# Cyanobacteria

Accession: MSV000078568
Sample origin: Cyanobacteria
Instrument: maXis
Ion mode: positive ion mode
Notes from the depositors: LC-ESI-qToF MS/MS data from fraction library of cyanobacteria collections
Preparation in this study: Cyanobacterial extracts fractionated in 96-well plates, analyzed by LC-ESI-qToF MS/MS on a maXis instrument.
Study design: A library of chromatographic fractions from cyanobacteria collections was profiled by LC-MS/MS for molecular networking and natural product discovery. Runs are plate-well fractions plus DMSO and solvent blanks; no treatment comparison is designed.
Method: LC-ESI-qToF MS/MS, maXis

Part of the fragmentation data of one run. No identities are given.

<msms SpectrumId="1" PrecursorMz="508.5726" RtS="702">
<productMz>121.121 226.995 235.034 243.165 249.948 250.295 251.306 253.171 255.218 260.072 293.198 371.223 371.265 374.394 375.238 413.277 439.227 441.043 441.379 445.897 469.449 471.882 472.853 493.571 505.424 505.458 505.489 508.580</productMz>
<intensity>0.594 0.969 0.547 0.656 0.672 0.578 0.547 0.609 0.688 0.641 0.625 1.000 0.656 0.876 0.563 0.563 0.594 0.656 0.703 0.656 0.594 0.672 0.750 0.609 0.922 0.609 0.719 0.797</intensity>
</msms>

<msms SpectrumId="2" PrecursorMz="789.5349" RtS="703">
<productMz>106.992 161.159 177.162 184.146 205.164 227.040 233.175 251.187 253.196 261.177 279.196 279.246 280.198 281.202 297.215 353.296 363.070 499.092 588.476 617.653 619.680 674.726 723.793 729.820 786.889 786.999 787.894 787.947</productMz>
<intensity>0.161 0.248 0.161 0.169 0.223 0.771 0.343 0.351 0.153 0.210 1.000 0.158 0.294 0.191 0.480 0.196 0.297 0.169 0.155 0.253 0.169 0.172 0.180 0.161 0.245 0.240 0.270 0.161</intensity>
</msms>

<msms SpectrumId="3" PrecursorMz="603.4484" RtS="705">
<productMz>158.993 201.002 207.144 226.995 264.225 279.257 283.254 291.248 301.257 305.275 309.291 313.334 314.205 329.322 344.288 347.353 461.481 470.458 500.849 504.505 515.473 539.135 560.681 600.602 600.751 601.560 601.650 601.700</productMz>
<intensity>0.256 0.308 0.226 1.000 0.231 0.231 0.231 0.261 0.236 0.231 0.241 0.261 0.277 0.308 0.226 0.308 0.241 0.246 0.236 0.226 0.226 0.231 0.231 0.574 0.236 0.769 0.384 0.405</intensity>
</msms>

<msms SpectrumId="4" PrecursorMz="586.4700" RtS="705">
<productMz>107.989 137.171 139.101 158.996 279.247 303.261 317.243 331.319 398.924 453.401 489.523 492.806 520.574 521.918 541.518 553.484 555.558 555.959 556.583 570.623 571.562 582.895 583.499 583.595 583.669 584.491 584.595 584.756</productMz>
<intensity>0.505 0.467 0.523 0.420 0.365 0.467 0.411 0.439 0.458 0.336 0.467 0.411 0.393 0.336 0.374 0.514 0.561 0.411 0.346 0.393 0.383 0.383 0.374 0.495 0.355 0.383 1.000 0.393</intensity>
</msms>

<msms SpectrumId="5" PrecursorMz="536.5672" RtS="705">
<productMz>103.075 121.124 158.184 158.996 173.205 200.994 223.180 226.994 227.015 258.321 260.285 284.352 285.353 311.314 385.294 402.442 441.379 446.502 458.531 469.461 504.581 508.694 519.657 520.706 533.930 534.238 534.676 534.933</productMz>
<intensity>0.318 0.313 0.284 0.233 0.296 0.301 0.250 0.477 0.273 0.233 0.261 1.000 0.239 0.267 0.227 0.273 0.386 0.222 0.273 0.398 0.216 0.364 0.216 0.216 0.244 0.222 0.227 0.227</intensity>
</msms>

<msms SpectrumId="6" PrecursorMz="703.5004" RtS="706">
<productMz>158.963 181.029 226.950 349.124 362.926 363.922 367.135 391.280 430.913 431.916 461.253 479.259 480.261 481.269 498.900 517.323 552.404 566.888 591.384 592.387 593.389 635.422 636.434 699.997 700.540 701.417 701.528 701.632</productMz>
<intensity>0.136 0.040 0.454 0.049 0.164 0.050 0.063 0.049 0.459 0.064 0.118 0.327 0.084 0.049 0.130 0.062 0.053 0.104 1.000 0.436 0.082 0.066 0.051 0.044 0.061 0.049 0.077 0.043</intensity>
</msms>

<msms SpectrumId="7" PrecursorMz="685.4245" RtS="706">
<productMz>164.002 239.120 247.129 263.125 264.968 279.164 290.150 291.161 291.185 320.866 337.271 340.040 430.914 442.389 472.966 498.947 561.258 601.458 616.473 638.484 648.375 681.435 681.606 682.500 682.895 683.407 683.469 685.434</productMz>
<intensity>0.018 0.016 0.016 0.015 0.017 0.017 0.018 0.017 0.016 0.018 0.016 0.014 0.016 0.015 0.015 0.024 0.018 0.022 0.015 0.015 0.015 0.019 0.015 0.028 0.015 0.017 0.019 1.000</intensity>
</msms>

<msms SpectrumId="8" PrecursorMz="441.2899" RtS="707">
<productMz>132.080 151.033 214.256 384.241 438.505 439.313 439.508 439.785</productMz>
<intensity>0.072 0.074 0.089 0.074 1.000 0.072 0.345 0.085</intensity>
</msms>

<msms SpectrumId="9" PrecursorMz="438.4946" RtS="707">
<productMz>132.983 158.964 161.102 185.890 212.231 228.908 235.123 242.288 325.101 329.260 334.841 368.984 371.179 373.152 377.192</productMz>
<intensity>0.800 0.727 0.764 0.873 0.963 0.637 0.637 0.637 0.746 0.837 0.709 0.782 1.000 0.910 0.655</intensity>
</msms>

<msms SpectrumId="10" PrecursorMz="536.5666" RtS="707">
<productMz>142.938 158.967 256.864 258.234 260.230 262.850 264.263 265.085 284.295 285.293 301.208 318.787 336.804 403.280 404.893 423.382 430.662 447.212 464.507 469.328 471.798 482.537 495.291 497.468 502.363 530.109 533.483 534.400</productMz>
<intensity>0.328 0.369 0.328 0.344 0.344 0.336 0.344 0.353 1.000 0.631 0.328 0.336 0.361 0.369 0.344 0.336 0.328 0.344 0.353 0.672 0.344 0.336 0.385 0.328 0.353 0.647 0.336 0.393</intensity>
</msms>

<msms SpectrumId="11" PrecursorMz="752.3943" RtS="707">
<productMz>226.950 236.149 291.192 300.172 469.277 470.279 478.762 521.312 655.308 685.433 686.443 686.481 688.190 693.347 694.350 709.380 710.380 711.380 711.595 712.380 713.383 714.375 727.451 737.595 749.513 750.401 750.515 750.660</productMz>
<intensity>0.077 0.047 0.038 0.039 0.111 0.048 0.038 0.075 0.049 0.092 0.052 0.050 0.038 0.078 0.051 1.000 0.312 0.416 0.037 0.183 0.059 0.043 0.047 0.046 0.283 0.077 0.348 0.049</intensity>
</msms>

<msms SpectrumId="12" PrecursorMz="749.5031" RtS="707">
<productMz>153.095 158.962 252.170 277.181 285.241 340.933 430.920 447.894 459.399 469.271 494.564 521.308 576.429 685.439 686.419 693.343 694.341 695.342 709.383 710.379 711.380 712.383 745.566 746.560 746.837 747.570 747.855 749.513</productMz>
<intensity>0.048 0.045 0.050 0.058 0.131 0.049 0.066 0.045 0.060 0.083 0.060 0.053 0.047 0.076 0.050 0.057 0.050 0.055 1.000 0.498 0.388 0.117 0.045 0.060 0.165 0.083 0.145 0.410</intensity>
</msms>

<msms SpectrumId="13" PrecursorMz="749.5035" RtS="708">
<productMz>147.119 158.967 185.039 226.953 286.262 352.804 373.265 469.278 514.988 515.390 526.552 584.897 653.321 685.440 693.341 704.712 709.384 709.502 710.383 711.385 712.386 713.399 746.564 746.836 747.338 747.525 747.581 747.853</productMz>
<intensity>0.056 0.058 0.055 0.171 0.054 0.053 0.053 0.119 0.065 0.061 0.053 0.058 0.061 0.116 0.056 0.054 1.000 0.056 0.669 0.601 0.171 0.067 0.058 0.089 0.054 0.083 0.139 0.233</intensity>
</msms>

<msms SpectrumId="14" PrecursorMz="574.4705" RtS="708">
<productMz>183.114 204.936 216.934 226.953 242.094 243.930 279.199 287.027 302.218 307.281 318.242 319.222 321.181 323.207 347.255 439.878 441.298 485.477 504.406 511.498 522.559 527.439 533.444 536.563 541.334 570.864 571.435 572.502</productMz>
<intensity>0.488 0.647 0.586 0.488 0.512 0.561 0.463 0.488 0.463 0.610 0.695 0.463 0.500 0.488 0.512 0.476 0.524 0.439 0.732 1.000 0.451 0.549 0.512 0.439 0.512 0.512 0.866 0.524</intensity>
</msms>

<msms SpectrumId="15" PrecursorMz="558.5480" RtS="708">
<productMz>90.975 109.110 121.009 149.025 149.059 184.885 216.916 226.946 230.925 246.183 249.237 252.965 314.853 334.053 336.922 347.240 352.909 420.869 422.884 423.032 461.477 489.428 541.528 555.349 555.447 555.850 556.471 558.556</productMz>
<intensity>0.096 0.086 0.104 0.084 0.086 0.092 0.088 0.096 0.076 0.086 0.104 0.078 0.108 0.092 0.090 0.078 0.090 0.084 0.078 0.090 0.078 0.090 0.084 0.108 0.078 0.136 0.974 1.000</intensity>
</msms>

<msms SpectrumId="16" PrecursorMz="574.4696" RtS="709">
<productMz>158.967 226.953 259.137 266.108 279.197 282.319 289.179 294.148 320.265 362.928 401.936 427.193 433.357 437.187 437.872 463.330 509.142 510.850 511.455 531.689 557.282 560.576 571.443 571.497 571.910 572.427 572.471 572.531</productMz>
<intensity>0.612 0.550 0.537 0.537 1.000 0.612 0.587 0.687 0.550 0.587 0.550 0.675 0.675 0.563 0.587 0.563 0.750 0.563 0.637 0.650 0.737 0.575 0.675 0.700 0.587 0.750 0.775 0.750</intensity>
</msms>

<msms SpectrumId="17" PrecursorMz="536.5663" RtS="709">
<productMz>95.088 189.871 201.864 202.937 226.956 230.928 262.254 262.848 284.298 285.299 318.788 326.341 337.221 337.803 383.415 448.203 453.776 493.456 504.839 520.574 533.419 533.500 533.829 534.244 534.276 534.340 534.412 534.571</productMz>
<intensity>0.531 0.409 0.391 0.470 0.400 0.391 0.470 0.374 1.000 0.400 0.391 0.400 0.548 0.374 0.496 0.504 0.461 0.426 0.487 0.391 0.696 0.583 0.417 0.426 0.444 0.435 0.652 0.504</intensity>
</msms>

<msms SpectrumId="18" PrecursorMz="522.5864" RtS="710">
<productMz>130.066 149.100 184.887 197.035 206.188 247.797 251.022 252.877 254.284 263.258 264.273 270.280 270.322 335.258 336.097 337.858 388.851 390.364 427.349 454.482 464.513 479.221 506.509 519.573 519.837 520.331 520.581 522.594</productMz>
<intensity>0.073 0.080 0.061 0.069 0.061 0.065 0.053 0.050 0.145 0.058 0.058 0.061 0.069 0.057 0.062 0.050 0.051 0.051 0.054 0.059 0.051 0.053 0.102 0.059 0.059 0.058 0.062 1.000</intensity>
</msms>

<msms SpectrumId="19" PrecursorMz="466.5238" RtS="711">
<productMz>169.106 224.136 242.254 252.869 268.293 320.196 335.333 357.160 362.930 397.160 463.365 464.338 464.518</productMz>
<intensity>0.761 0.686 0.597 0.612 0.642 0.582 0.702 0.522 0.880 0.702 0.537 0.612 1.000</intensity>
</msms>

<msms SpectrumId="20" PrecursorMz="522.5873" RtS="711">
<productMz>184.886 185.117 214.014 252.879 268.300 270.309 272.272 279.189 282.316 283.308 284.284 293.131 293.172 298.347 320.864 323.299 334.332 419.430 490.796 492.549 517.953 519.360 519.457 519.839 520.245 520.456 520.580 520.943</productMz>
<intensity>0.642 0.532 0.358 0.349 0.587 0.606 0.339 0.385 0.275 0.330 0.459 0.385 0.486 0.395 0.716 0.422 0.376 0.395 0.413 0.303 0.349 0.514 0.303 0.321 0.294 0.917 1.000 0.431</intensity>
</msms>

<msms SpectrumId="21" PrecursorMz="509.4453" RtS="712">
<productMz>158.965 221.110 226.247 226.951 227.203 227.951 240.262 243.258 254.287 256.260 264.165 272.975 302.168 324.348 336.811 374.920 382.327 442.298 444.320 464.365 471.102 472.256 485.742 506.411 507.233 507.388 507.427 507.561</productMz>
<intensity>0.597 0.313 0.320 0.862 0.389 0.389 0.320 0.368 0.313 0.354 0.354 0.341 0.306 0.320 0.368 0.368 0.299 0.709 0.347 0.333 0.361 0.354 0.424 1.000 0.438 0.313 0.695 0.619</intensity>
</msms>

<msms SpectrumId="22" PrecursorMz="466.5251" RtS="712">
<productMz>226.951 242.244 242.287 295.165 313.736 362.926 397.874 416.988 463.790 464.382</productMz>
<intensity>0.268 1.000 0.392 0.392 0.402 0.505 0.433 0.526 0.443 0.495</intensity>
</msms>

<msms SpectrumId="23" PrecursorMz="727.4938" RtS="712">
<productMz>226.954 685.435 686.438 687.438 688.437 727.504</productMz>
<intensity>0.033 1.000 0.461 0.132 0.027 0.106</intensity>
</msms>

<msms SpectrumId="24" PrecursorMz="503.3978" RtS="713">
<productMz>123.119 169.158 184.890 226.955 228.947 235.120 252.875 289.137 320.852 321.876 364.931 371.155 388.843 391.874 439.150 447.338 465.193 477.756 496.890 500.357 500.446 500.519 501.239 501.332 501.470 501.521 503.405</productMz>
<intensity>0.035 0.043 0.043 0.042 0.039 0.036 0.108 0.036 0.037 0.044 0.040 0.042 0.033 0.035 0.042 0.043 0.036 0.049 0.047 0.039 0.033 0.114 0.049 0.040 0.029 0.030 1.000</intensity>
</msms>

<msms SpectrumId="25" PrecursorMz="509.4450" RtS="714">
<productMz>95.088 140.155 234.065 240.130 256.283 256.309 264.285 282.314 284.331 303.183 308.880 324.320 331.188 347.043 371.171 372.991 430.906 441.295 442.302 450.366 469.372 489.801 495.446 503.783 506.520 506.584 507.307 507.429</productMz>
<intensity>0.556 0.750 0.570 0.778 0.722 0.639 0.722 0.653 0.611 0.584 0.528 0.528 0.834 0.556 0.500 0.556 0.514 0.861 0.556 0.750 0.680 1.000 0.611 0.500 0.764 0.680 0.611 0.625</intensity>
</msms>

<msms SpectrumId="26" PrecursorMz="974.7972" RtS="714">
<productMz>140.106 158.963 226.951 241.140 249.101 309.146 355.163 362.925 374.191 391.205 430.912 431.390 441.301 495.960 504.476 566.882 634.873 635.892 659.351 702.856 741.514 770.844 838.829 880.850 911.619 971.680 972.646 972.693</productMz>
<intensity>0.124 0.159 1.000 0.115 0.104 0.106 0.115 0.571 0.111 0.115 0.152 0.108 0.106 0.106 0.120 0.203 0.233 0.120 0.108 0.295 0.120 0.166 0.270 0.111 0.113 0.177 0.115 0.127</intensity>
</msms>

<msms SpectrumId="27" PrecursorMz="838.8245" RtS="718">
<productMz>159.000 159.122 184.928 227.003 228.014 295.010 299.260 303.233 320.930 353.172 364.007 379.266 382.296 431.014 567.016 583.383 613.669 635.023 635.147 635.563 648.562 677.639 703.027 709.638 713.812 771.023 835.664 836.663</productMz>
<intensity>0.205 0.081 0.072 1.000 0.069 0.104 0.066 0.073 0.080 0.064 0.064 0.069 0.072 0.128 0.397 0.093 0.064 0.122 0.064 0.069 0.067 0.070 0.271 0.081 0.067 0.128 0.076 0.115</intensity>
</msms>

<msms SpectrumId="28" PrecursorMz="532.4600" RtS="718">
<productMz>159.001 221.085 227.004 227.038 228.005 231.108 236.189 258.982 263.225 279.265 298.348 303.268 304.371 313.182 319.274 336.886 363.021 364.287 393.406 431.026 435.352 462.486 465.332 529.488 529.527 529.674 530.554 530.644</productMz>
<intensity>0.489 0.203 1.000 0.226 0.207 0.180 0.207 0.203 0.249 0.171 0.203 0.198 0.198 0.249 0.166 0.166 0.207 0.253 0.184 0.189 0.194 0.166 0.203 0.373 0.295 0.207 0.171 0.581</intensity>
</msms>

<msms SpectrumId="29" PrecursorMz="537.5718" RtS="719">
<productMz>95.120 133.021 143.119 227.005 232.964 296.361 298.314 337.009 388.953 393.153 409.474 441.404 442.488 446.071 455.164 469.477 471.915 499.391 508.397 523.530 534.449 534.604 534.684 534.721 535.601 535.637 535.679 535.713</productMz>
<intensity>0.570 0.440 0.400 0.390 0.380 0.440 0.510 0.610 0.400 0.380 0.390 0.440 0.390 0.410 0.510 0.590 0.450 0.450 0.520 0.390 0.450 0.380 0.980 0.580 0.550 0.580 0.610 1.000</intensity>
</msms>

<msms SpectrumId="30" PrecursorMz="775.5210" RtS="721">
<productMz>118.127 158.973 163.110 226.953 235.132 239.242 243.086 299.099 335.258 362.921 430.915 432.918 497.310 507.400 519.296 520.306 534.297 567.899 634.879 637.410 639.574 642.043 645.270 772.577 772.599 772.875 773.365 773.537</productMz>
<intensity>0.153 0.136 0.122 0.377 0.126 0.208 0.126 0.153 0.158 0.286 0.260 0.139 1.000 0.124 0.470 0.184 0.160 0.126 0.153 0.126 0.139 0.124 0.129 0.193 0.220 0.181 0.205 0.473</intensity>
</msms>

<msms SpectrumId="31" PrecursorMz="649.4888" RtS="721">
<productMz>106.950 135.004 211.054 211.082 226.955 243.947 337.207 366.341 373.203 407.279 408.283 421.289 429.162 449.325 460.339 464.343 493.762 511.422 521.400 547.399 588.416 631.488 646.405 646.539 647.326 647.434 647.477 647.563</productMz>
<intensity>0.200 0.208 0.220 0.220 0.649 0.196 0.216 0.220 0.265 0.461 0.278 0.208 0.208 0.233 0.196 0.245 0.216 0.212 0.220 0.253 0.192 0.278 0.278 0.208 0.233 1.000 0.314 0.233</intensity>
</msms>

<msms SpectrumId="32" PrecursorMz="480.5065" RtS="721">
<productMz>175.912 226.953 228.246 243.952 256.259 257.276 270.313 282.276 312.323 326.346 370.214 370.337 436.662 440.171 441.294 442.291 442.713 443.296 448.094 459.316 477.407 478.346 478.544</productMz>
<intensity>0.345 0.319 0.513 0.407 1.000 0.327 0.336 0.363 0.381 0.310 0.389 0.310 0.442 0.327 0.805 0.301 0.327 0.327 0.381 0.398 0.319 0.283 0.416</intensity>
</msms>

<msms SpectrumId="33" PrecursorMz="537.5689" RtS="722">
<productMz>200.960 226.947 236.245 261.138 264.271 282.282 284.294 325.319 337.938 340.345 341.379 373.269 439.244 441.308 452.965 477.446 480.198 492.550 494.438 504.308 504.804 519.500 530.309 534.410 535.246 535.280 535.441 535.598</productMz>
<intensity>0.666 0.641 0.487 0.513 0.564 0.461 0.936 0.577 0.513 0.628 0.654 0.718 0.487 0.487 0.474 0.461 0.679 0.461 0.705 0.615 0.654 0.538 0.474 0.666 0.487 1.000 0.487 0.551</intensity>
</msms>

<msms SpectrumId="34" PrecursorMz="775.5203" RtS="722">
<productMz>158.964 226.951 227.955 275.260 362.926 430.912 445.325 475.338 494.597 497.309 498.320 519.288 520.298 540.882 566.891 573.162 637.422 638.134 642.445 643.512 675.407 702.858 704.849 746.456 755.850 765.897 773.529 773.613</productMz>
<intensity>0.296 0.881 0.265 0.165 0.221 0.315 0.171 0.156 0.187 1.000 0.190 0.302 0.231 0.171 0.277 0.149 0.193 0.181 0.149 0.174 0.178 0.181 0.187 0.171 0.171 0.159 0.171 0.209</intensity>
</msms>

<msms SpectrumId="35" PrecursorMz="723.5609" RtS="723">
<productMz>160.981 223.098 226.954 228.951 242.134 263.132 306.137 321.142 330.305 361.265 367.275 419.265 430.921 454.809 466.565 535.477 546.532 682.414 685.188 685.439 686.440 687.427 701.487 713.276 719.822 720.627 721.471 721.538</productMz>
<intensity>0.053 0.070 0.156 0.059 0.060 0.052 0.056 0.052 0.046 0.046 0.048 0.051 0.063 0.046 0.054 0.049 0.053 0.050 0.054 1.000 0.349 0.117 0.063 0.057 0.060 0.094 0.065 0.082</intensity>
</msms>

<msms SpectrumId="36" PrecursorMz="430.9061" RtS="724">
<productMz>122.101 159.006 160.025 184.939 221.201 227.007 228.019 229.735 238.894 295.001 296.010 334.992 353.273 363.023 398.166 428.345 428.412 429.349</productMz>
<intensity>0.067 0.105 0.045 0.076 0.054 1.000 0.116 0.044 0.045 0.096 0.048 0.045 0.078 0.052 0.047 0.064 0.039 0.062</intensity>
</msms>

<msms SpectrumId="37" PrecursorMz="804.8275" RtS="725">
<productMz>100.137 146.154 147.157 159.004 209.005 212.168 227.008 315.253 333.252 363.019 365.012 377.145 401.007 407.318 431.025 494.690 499.029 533.512 567.038 580.482 652.067 665.658 668.017 735.583 747.699 773.650 786.794 802.813</productMz>
<intensity>0.115 1.000 0.075 0.066 0.053 0.063 0.236 0.053 0.063 0.086 0.054 0.058 0.054 0.053 0.219 0.057 0.073 0.057 0.058 0.063 0.054 0.057 0.063 0.055 0.055 0.053 0.053 0.096</intensity>
</msms>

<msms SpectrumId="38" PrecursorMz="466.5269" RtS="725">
<productMz>121.158 138.132 227.062 397.237 463.496 464.486 464.775</productMz>
<intensity>0.732 0.678 0.893 0.768 0.964 1.000 0.768</intensity>
</msms>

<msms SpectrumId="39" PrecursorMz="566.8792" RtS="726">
<productMz>91.025 159.042 160.043 161.042 177.066 227.063 228.064 279.317 295.085 296.088 353.354 363.105 364.110 397.427 415.419 431.126 432.130 497.651 499.144 519.633 520.845 523.452 525.467 529.692 530.549 548.772 564.867 565.031</productMz>
<intensity>0.085 0.455 0.075 0.081 0.089 1.000 0.166 0.069 0.182 0.073 0.085 0.706 0.126 0.071 0.075 0.407 0.130 0.083 0.160 0.071 0.119 0.071 0.075 0.089 0.077 0.223 0.089 0.093</intensity>
</msms>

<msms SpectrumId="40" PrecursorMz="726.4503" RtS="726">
<productMz>685.773 686.777 687.780</productMz>
<intensity>1.000 0.477 0.110</intensity>
</msms>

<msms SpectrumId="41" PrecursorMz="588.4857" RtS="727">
<productMz>177.106 181.987 221.133 236.188 252.940 261.299 302.352 330.297 343.305 347.408 362.385 446.457 471.501 477.502 525.649 526.544 533.524 553.516 555.447 556.456 560.388 567.602 568.542 570.604 585.517 585.571 585.662 586.656</productMz>
<intensity>0.461 0.438 0.517 0.393 0.494 0.640 0.427 0.551 0.438 0.663 0.506 0.404 0.775 0.539 0.404 0.404 0.416 0.427 0.449 0.573 0.551 0.472 0.449 0.573 0.629 0.932 0.461 1.000</intensity>
</msms>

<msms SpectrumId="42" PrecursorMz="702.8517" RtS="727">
<productMz>159.001 165.163 227.005 295.013 303.190 303.308 307.270 312.209 347.248 363.012 363.054 365.019 379.285 390.335 431.019 432.029 442.114 479.375 499.024 518.223 528.583 551.481 567.022 591.523 592.540 655.617 699.757 700.788</productMz>
<intensity>0.440 0.115 1.000 0.103 0.101 0.124 0.103 0.122 0.122 0.381 0.117 0.103 0.099 0.115 0.917 0.275 0.101 0.204 0.323 0.101 0.122 0.138 0.262 0.319 0.181 0.101 0.110 0.099</intensity>
</msms>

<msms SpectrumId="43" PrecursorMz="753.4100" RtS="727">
<productMz>159.005 203.161 216.982 227.005 232.959 306.248 338.341 340.387 385.196 416.910 431.015 448.000 541.522 588.638 619.591 672.142 682.588 684.491 685.597 686.604 704.624 709.551 709.617 710.554 711.548 712.556 726.631 750.726</productMz>
<intensity>0.050 0.056 0.051 0.081 0.052 0.052 0.048 0.051 0.060 0.050 0.070 0.061 0.051 0.049 0.050 0.052 0.067 0.052 1.000 0.686 0.119 0.239 0.050 0.055 0.068 0.060 0.070 0.058</intensity>
</msms>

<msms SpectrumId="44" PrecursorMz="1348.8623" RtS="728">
<productMz>196.096 227.005 685.598 686.603 687.610 688.610 701.870 703.612 726.629 727.631 1031.054</productMz>
<intensity>0.020 0.072 1.000 0.491 0.139 0.024 0.025 0.024 0.034 0.022 0.021</intensity>
</msms>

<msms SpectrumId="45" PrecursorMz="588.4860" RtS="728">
<productMz>97.121 109.134 135.091 155.106 158.998 164.966 165.204 177.213 184.936 252.934 265.331 313.352 314.278 352.331 435.277 521.605 555.007 557.975 568.657 569.602 571.670 584.574 585.555 585.608 585.654 586.467 586.609 588.483</productMz>
<intensity>0.537 0.675 0.600 0.475 0.500 0.438 0.513 0.600 0.625 0.450 0.475 0.463 0.587 0.475 0.488 0.475 0.500 0.525 0.563 0.450 0.488 0.525 1.000 0.513 0.650 0.450 0.600 0.637</intensity>
</msms>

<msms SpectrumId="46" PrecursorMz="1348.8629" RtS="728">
<productMz>242.985 529.541 567.019 670.044 685.600 685.736 686.604 687.608 688.602 688.707 726.644 727.642 949.562</productMz>
<intensity>0.020 0.023 0.021 0.022 1.000 0.022 0.553 0.082 0.021 0.028 0.035 0.028 0.027</intensity>
</msms>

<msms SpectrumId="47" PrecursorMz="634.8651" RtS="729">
<productMz>159.001 174.186 182.208 227.006 255.250 268.055 279.217 291.198 295.010 302.363 363.013 364.016 365.024 379.280 396.293 431.021 433.027 433.095 465.216 491.524 499.018 535.587 570.510 571.528 587.538 589.662 631.634 632.691</productMz>
<intensity>0.283 0.102 0.104 1.000 0.085 0.102 0.113 0.100 0.102 0.096 0.426 0.130 0.089 0.094 0.094 0.511 0.170 0.113 0.117 0.096 0.115 0.098 0.091 0.094 0.089 0.091 0.109 0.111</intensity>
</msms>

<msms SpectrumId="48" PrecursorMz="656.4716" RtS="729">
<productMz>135.124 159.003 235.198 239.279 251.180 267.824 311.296 318.012 354.995 356.336 363.022 365.305 455.088 463.389 571.713 581.469 588.638 589.647 590.646 600.550 610.622 612.625 612.763 620.603 637.623 637.693 653.574 654.600</productMz>
<intensity>0.067 0.057 0.085 0.070 0.069 0.067 0.060 0.062 0.059 0.060 0.085 0.062 0.065 0.060 0.070 0.065 1.000 0.308 0.086 0.057 0.122 0.057 0.057 0.062 0.097 0.081 0.110 0.062</intensity>
</msms>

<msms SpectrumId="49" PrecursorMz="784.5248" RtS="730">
<productMz>106.118 109.083 118.147 122.154 124.145 159.037 161.179 431.127 466.513 527.630 548.648 558.959 584.251 635.186 645.789 646.705 649.808 663.789 664.779 665.881 685.447 685.767 686.763 687.768 700.894 726.804 782.796 782.836</productMz>
<intensity>0.094 0.066 0.106 1.000 0.247 0.238 0.080 0.074 0.068 0.074 0.069 0.079 0.071 0.094 0.074 0.074 0.113 0.079 0.104 0.068 0.069 0.589 0.450 0.131 0.076 0.085 0.090 0.076</intensity>
</msms>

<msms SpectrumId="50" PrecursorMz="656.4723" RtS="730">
<productMz>197.196 227.070 245.055 263.300 314.321 318.361 344.399 363.093 363.120 377.368 395.369 455.081 457.101 551.678 570.137 585.749 588.778 589.783 589.856 590.788 591.797 612.779 621.217 622.185 629.816 653.812 654.271 654.793</productMz>
<intensity>0.104 0.155 0.098 0.094 0.084 0.086 0.086 0.090 0.106 0.088 0.110 0.100 0.108 0.114 0.094 0.092 1.000 0.445 0.080 0.112 0.082 0.086 0.084 0.098 0.116 0.112 0.102 0.084</intensity>
</msms>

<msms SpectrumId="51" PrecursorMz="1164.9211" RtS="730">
<productMz>159.038 227.057 353.076 363.098 421.065 431.111 432.118 499.142 502.694 503.587 508.822 557.120 637.700 685.764 686.511 686.766 687.194 687.768 715.793 726.825 727.860 811.852 841.201 938.746 965.127 998.934 1028.228 1112.402</productMz>
<intensity>0.070 0.138 0.059 0.060 0.059 0.093 0.065 0.142 0.059 0.062 0.130 0.062 0.060 1.000 0.079 0.424 0.081 0.214 0.060 0.065 0.063 0.062 0.062 0.065 0.068 0.070 0.060 0.065</intensity>
</msms>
